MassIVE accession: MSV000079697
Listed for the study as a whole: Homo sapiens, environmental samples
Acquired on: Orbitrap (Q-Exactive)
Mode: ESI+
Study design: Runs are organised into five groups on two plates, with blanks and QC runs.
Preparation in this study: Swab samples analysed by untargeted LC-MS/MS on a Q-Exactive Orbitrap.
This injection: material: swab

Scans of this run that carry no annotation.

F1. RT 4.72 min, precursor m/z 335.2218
81.0704  0.16
85.0661  0.13
93.0703  0.14
95.0859  0.15
99.0444  0.10
99.0808  0.10
107.0858  0.19
109.0650  0.10
109.1016  0.12
119.0871  0.09
121.1013  0.11
123.0804  0.13
123.1184  0.13
124.1121  0.24
125.0962  0.18
133.1028  0.10
136.0523  0.85
151.1116  0.13
189.1145  0.13
248.2006  0.12
317.2110  0.14
335.2185  1.00

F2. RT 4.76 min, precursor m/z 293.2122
81.0704  0.84
93.0703  0.79
95.0496  0.53
95.0859  0.90
99.0444  0.67
99.0808  0.91
107.0858  0.86
109.1014  0.77
119.0856  0.56
121.1013  0.67
123.0805  0.59
125.0961  0.58
133.1011  0.65
135.1167  0.60
137.0961  0.51
147.1167  0.49
151.1116  1.00
163.1116  0.50
179.1065  0.51
275.2049  0.68
277.2206  0.96
293.2151  0.99

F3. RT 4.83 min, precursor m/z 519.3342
81.0704  0.05
93.0703  0.05
95.0495  0.04
95.0860  0.06
97.0652  0.04
99.0444  0.03
105.0702  0.03
107.0858  0.08
109.0651  0.04
109.1015  0.05
111.0808  0.03
119.0856  0.04
121.1013  0.04
123.0805  0.05
125.0962  0.08
133.1012  0.04
135.0804  0.04
137.1325  0.03
145.1010  0.03
147.1165  0.03
149.0961  0.04
519.3318  1.00

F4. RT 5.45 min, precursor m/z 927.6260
81.0705  0.01
93.0703  0.01
95.0505  0.01
95.0859  0.01
97.1018  0.01
99.0445  0.01
107.0858  0.01
109.0650  0.01
109.1014  0.01
119.0870  0.01
121.1013  0.01
123.0805  0.01
125.0961  0.02
131.0870  0.01
133.1028  0.01
135.0823  0.01
149.0965  0.01
151.1119  0.01
153.0928  0.01
163.1137  0.01
227.1310  0.01
927.6220  1.00

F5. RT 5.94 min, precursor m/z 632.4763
81.0704  0.93
83.0869  0.74
85.0765  0.38
87.0454  0.42
89.0602  0.65
95.0860  0.97
97.1026  0.61
107.0859  0.59
109.1015  0.77
111.0806  0.50
121.1014  0.44
125.0962  1.00
143.0720  0.55
149.0963  0.38
151.0997  0.42
189.1120  0.45
213.1154  0.40
227.1311  0.60
245.1381  0.41
313.2731  0.73
341.1974  0.52
597.4373  0.45

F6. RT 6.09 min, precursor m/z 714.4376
589.4279  1.00
590.4312  0.41
591.4339  0.05
633.4534  0.11
634.4573  0.11

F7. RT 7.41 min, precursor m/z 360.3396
83.0866  0.12
91.0547  1.00
92.0589  0.07
97.1024  0.05
105.0348  0.07
107.9681  0.06
120.9013  0.03
129.0193  0.03
136.1132  0.05
163.0774  0.19
184.2059  0.86
185.2118  0.12
186.2217  0.40
220.1826  0.28
221.1898  0.04
268.2996  0.72
269.3072  0.14
279.2347  0.04
324.3618  0.68
325.3707  0.13
357.7266  0.03

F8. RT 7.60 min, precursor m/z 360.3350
83.0869  0.08
85.1024  0.03
91.0547  0.68
97.1021  0.03
119.0867  0.03
136.1132  0.04
163.0781  0.11
184.2060  1.00
185.2121  0.12
186.2217  0.35
187.2265  0.04
220.1859  0.29
222.1808  0.05
268.2995  0.36
269.3071  0.09
324.3623  0.43
325.3715  0.09

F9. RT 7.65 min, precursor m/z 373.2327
90.9771  0.75
91.0558  0.11
239.2408  0.15
282.2818  0.04
283.2683  0.13
284.2703  0.03
327.1936  0.07
327.2270  1.00
328.2312  0.24
373.2356  0.25

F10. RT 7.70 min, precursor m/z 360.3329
83.0870  0.07
85.1024  0.05
91.0556  0.68
136.1135  0.06
163.0775  0.08
184.2060  1.00
185.2095  0.12
186.2215  0.41
187.2276  0.07
220.1826  0.20
222.1832  0.06
268.2994  0.34
269.3080  0.07
324.3621  0.28
325.3712  0.06

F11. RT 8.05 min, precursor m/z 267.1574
81.0713  0.04
95.0502  0.03
99.0456  0.10
109.0656  0.06
149.0988  0.04
206.9084  0.05
209.1201  0.12
215.8975  0.08
216.8909  0.57
217.8926  0.03
220.8868  0.04
220.9091  0.15
234.9013  0.39
235.9039  0.04
243.8940  0.10
244.8858  1.00
245.8909  0.13
249.1513  0.11
267.1566  0.75

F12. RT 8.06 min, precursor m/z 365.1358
82.9771  0.05
90.9771  1.00
98.9710  0.04
116.1187  0.04
157.0175  0.05
220.9369  0.10
224.9400  0.05
302.8192  0.05
315.8886  0.05
343.8866  0.07
